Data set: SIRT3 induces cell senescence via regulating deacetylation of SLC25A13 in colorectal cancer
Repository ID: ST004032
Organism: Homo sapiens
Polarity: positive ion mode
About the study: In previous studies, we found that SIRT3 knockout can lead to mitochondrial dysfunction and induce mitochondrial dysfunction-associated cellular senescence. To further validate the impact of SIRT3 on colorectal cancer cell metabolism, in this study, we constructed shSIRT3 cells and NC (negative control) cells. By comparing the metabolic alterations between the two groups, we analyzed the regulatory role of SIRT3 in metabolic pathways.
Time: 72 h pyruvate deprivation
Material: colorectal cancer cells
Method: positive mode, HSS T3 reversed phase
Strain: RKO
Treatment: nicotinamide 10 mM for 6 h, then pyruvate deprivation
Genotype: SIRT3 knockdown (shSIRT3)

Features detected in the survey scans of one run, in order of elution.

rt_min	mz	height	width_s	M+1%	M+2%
10.68	445.183	3.0e6	5	28	-
10.68	330.204	2.4e6	10	38	-
10.68	462.210	8.8e5	7	-	-
10.70	797.634	1.5e6	5	45	-
10.70	99.512	1.2e6	76	-	-
10.70	659.401	6.9e5	10	-	-
10.70	75.575	5.0e5	5	-	-
10.70	324.286	3.2e5	4	-	-
10.71	346.330	4.5e6	4	24	-
10.71	369.346	1.1e6	5	-	-
10.71	496.376	1.0e6	23	-	-
10.71	496.368	6.8e5	22	-	-
10.71	233.109	6.7e5	6	-	-
10.73	84.045	3.6e6	7	-	-
10.73	343.294	2.8e6	5	20	-
10.73	136.061	1.6e6	131	-	-
10.73	523.297	9.1e5	14	51	-
10.73	112.519	5.8e5	10	-	-
10.73	240.231	5.2e5	5	-	-
10.73	496.289	4.1e5	11	-	-
10.73	112.518	3.7e5	26	-	-
10.75	296.646	1.4e6	19	46	-
10.75	421.108	7.2e5	23	-	-
10.75	340.229	5.2e5	4	-	-
10.75	295.147	4.3e5	14	-	-
10.76	306.150	1.6e6	20	33	-
10.76	317.658	1.5e6	23	-	-
10.76	524.798	4.3e5	15	-	-
10.76	123.080	4.2e5	45	-	-
10.76	537.305	3.8e5	7	-	-
10.76	527.293	3.2e5	15	-	-
10.76	240.195	2.9e5	4	-	-
10.78	991.667	1.5e6	11	61	21
10.78	429.189	1.5e6	5	38	-
10.78	338.259	1.0e6	8	28	32
10.78	207.094	7.9e5	5	-	-
10.78	153.993	7.8e5	97	-	-
10.78	188.106	7.0e5	6	-	-
10.78	525.299	7.0e5	63	-	-
10.78	318.656	6.8e5	7	-	-
10.78	286.957	6.6e5	4	-	-
10.78	98.014	6.5e5	53	-	-
10.78	284.960	6.0e5	5	-	-
10.78	1017.682	4.8e5	11	65	-
10.78	124.083	3.7e5	25	-	-
10.78	99.013	3.5e5	8	-	-
10.78	151.075	3.1e5	16	-	-
10.79	214.252	7.1e5	6	-	-
10.79	307.147	6.7e5	19	-	-
10.79	297.132	6.1e5	5	-	-
10.79	304.652	4.3e5	9	-	-
10.79	133.064	4.2e5	12	-	-
10.79	160.983	3.2e5	78	-	-
10.79	89.008	3.0e5	18	-	-
10.81	296.145	4.6e6	16	-	-
10.81	313.272	9.0e5	15	-	-
10.81	316.658	8.5e5	16	32	-
10.81	94.045	7.4e5	43	-	-
10.81	152.994	7.3e5	55	-	-
10.81	535.296	3.5e5	20	-	-
10.82	195.064	1.9e6	7	-	-
10.84	270.314	1.4e6	4	-	-
10.84	115.964	1.0e6	102	-	-
10.84	478.327	7.1e5	17	-	-
10.84	272.293	5.6e5	12	-	-
10.86	534.293	1.6e6	9	-	-
10.86	130.521	1.1e6	5	-	-
10.86	325.167	1.0e6	6	28	-
10.86	1013.648	3.7e5	7	-	-
10.86	181.977	3.7e5	9	-	-
10.86	399.762	3.4e5	16	-	-
10.87	182.984	3.4e6	62	-	-
10.87	110.522	2.2e6	68	-	-
10.87	109.521	2.0e6	80	-	-
10.87	195.992	7.8e5	7	-	-
10.87	99.014	6.6e5	3	-	-
10.87	288.252	4.7e5	5	-	-
10.87	141.958	4.6e5	11	-	-
10.87	399.126	4.5e5	7	-	-
10.87	77.999	3.1e5	7	-	-
10.89	284.293	3.0e6	6	-	-
10.90	447.199	1.4e6	5	-	-
10.90	470.285	1.1e6	6	-	-
10.90	416.153	8.1e5	11	-	-
10.90	286.309	6.5e5	4	-	-
10.90	342.298	6.0e5	5	-	-
10.90	508.338	3.5e5	32	-	-
10.90	444.184	3.2e5	25	-	-
10.92	316.319	3.3e6	8	19	-
10.92	440.275	8.2e5	5	-	-
10.92	228.267	8.0e5	6	-	-
10.92	139.111	4.3e5	82	-	-
10.93	260.166	5.1e6	15	14	-
10.93	512.332	3.9e6	6	28	-
10.93	326.213	3.4e6	5	17	-
10.93	440.312	1.1e6	18	-	-
10.93	236.140	1.0e6	5	-	-
10.93	412.303	4.8e5	4	-	-
10.93	271.153	3.4e5	5	-	-
10.93	210.184	3.2e5	4	-	-
10.95	158.985	1.7e6	98	-	-
10.95	332.314	4.7e5	4	-	-
10.96	186.090	5.3e6	5	12	-
10.96	91.054	1.9e6	5	-	-
10.96	160.096	3.1e5	8	-	-
10.98	256.298	3.1e6	6	23	-
10.98	114.016	5.0e5	51	-	-
10.98	185.083	4.5e5	4	-	-
10.98	219.173	2.9e5	20	-	-
10.99	171.148	1.1e6	13	-	-
10.99	435.165	7.9e5	5	-	-
10.99	121.043	4.4e5	6	-	-
10.99	437.163	4.0e5	4	-	-
10.99	366.138	3.1e5	16	-	-
11.01	352.305	3.3e6	5	-	-
11.01	88.022	2.4e6	5	-	-
11.01	155.153	1.0e6	8	-	-
11.01	495.325	3.3e5	30	-	-
11.02	354.335	1.2e6	6	-	-
11.02	211.168	9.8e5	6	-	-
11.02	190.049	9.1e5	6	-	-
11.02	112.519	7.6e5	15	-	-
11.02	398.324	4.0e5	4	-	-
11.02	202.112	3.9e5	6	-	-
11.02	198.016	3.9e5	42	-	-
11.02	314.304	3.2e5	10	-	-
11.04	156.990	4.1e6	98	-	-
11.04	250.176	2.8e6	6	15	-
11.04	90.507	2.0e6	83	-	-
11.04	193.158	1.3e6	7	-	-
11.04	273.252	1.2e6	6	-	-
11.04	175.147	8.4e5	6	-	-
11.04	143.980	4.6e5	50	-	-
11.04	441.315	3.8e5	19	-	-
11.04	229.179	3.8e5	5	-	-
11.06	111.522	2.5e6	77	-	-
11.06	113.016	1.7e6	66	-	-
11.06	165.982	9.0e5	31	-	-
11.06	166.990	4.2e5	51	-	-
11.06	361.272	3.3e5	48	-	-
11.09	272.220	1.8e6	5	-	-
11.09	254.210	1.2e6	5	-	-
11.09	382.233	8.7e5	5	-	-
11.09	457.397	5.8e5	4	-	-
11.09	436.353	4.7e5	54	-	-
11.09	338.175	3.5e5	5	-	-
11.09	97.040	3.1e5	77	-	-
11.09	281.246	2.9e5	24	-	-
11.10	120.025	2.6e6	79	-	-
11.10	468.306	1.9e6	24	-	-
11.10	374.361	1.7e6	5	-	-
11.10	426.295	8.4e5	5	-	-
11.10	112.519	8.0e5	6	-	-
11.10	100.510	7.5e5	21	-	-
11.10	279.092	5.1e5	4	-	-
11.10	614.363	4.1e5	28	-	-
11.10	87.044	3.3e5	61	-	-
11.10	81.053	3.0e5	16	-	-
11.12	424.243	9.4e5	5	-	-
11.12	288.142	5.6e5	6	-	-
11.12	366.290	3.9e5	6	-	-
11.12	269.210	3.6e5	47	-	-
11.12	133.529	3.1e5	17	-	-
11.13	265.181	1.1e6	7	-	-
11.13	529.354	9.2e5	6	43	-
11.13	466.316	4.8e5	16	-	-
11.13	155.993	4.0e5	11	-	-
11.13	123.116	3.5e5	22	-	-
11.13	387.360	3.4e5	48	-	-
11.15	346.330	2.8e6	5	26	-
11.15	207.016	1.8e6	64	-	-
11.15	454.291	7.6e5	20	-	-
11.15	469.310	5.6e5	21	-	-
11.15	281.294	5.1e5	5	-	-
11.15	625.515	4.2e5	57	-	-
11.15	125.090	3.4e5	18	-	-
11.15	599.500	3.1e5	35	-	-
11.16	466.290	3.4e6	5	20	-
11.16	429.188	1.6e6	7	24	-
11.16	447.199	9.7e5	5	-	-
11.16	340.319	5.9e5	4	-	-
11.16	98.961	3.6e5	49	-	-
11.16	494.358	3.6e5	31	-	-
11.16	344.314	3.2e5	5	-	-
11.18	512.332	1.3e6	5	23	-
11.18	91.505	8.5e5	69	-	-
11.18	112.519	7.9e5	4	-	-
11.18	181.075	4.9e5	4	-	-
11.18	117.959	4.5e5	22	-	-
11.19	89.507	2.7e6	71	-	-
11.19	273.089	1.4e6	5	-	-
11.19	328.319	1.4e6	5	-	-
11.19	186.980	9.5e5	52	-	-
11.19	99.014	3.6e5	20	-	-
11.19	120.527	3.6e5	13	-	-
11.19	147.080	3.4e5	5	-	-
11.19	486.293	3.1e5	24	-	-
11.21	242.283	2.2e6	6	-	-
11.21	400.376	3.7e5	5	-	-
11.21	762.524	3.6e5	36	-	-
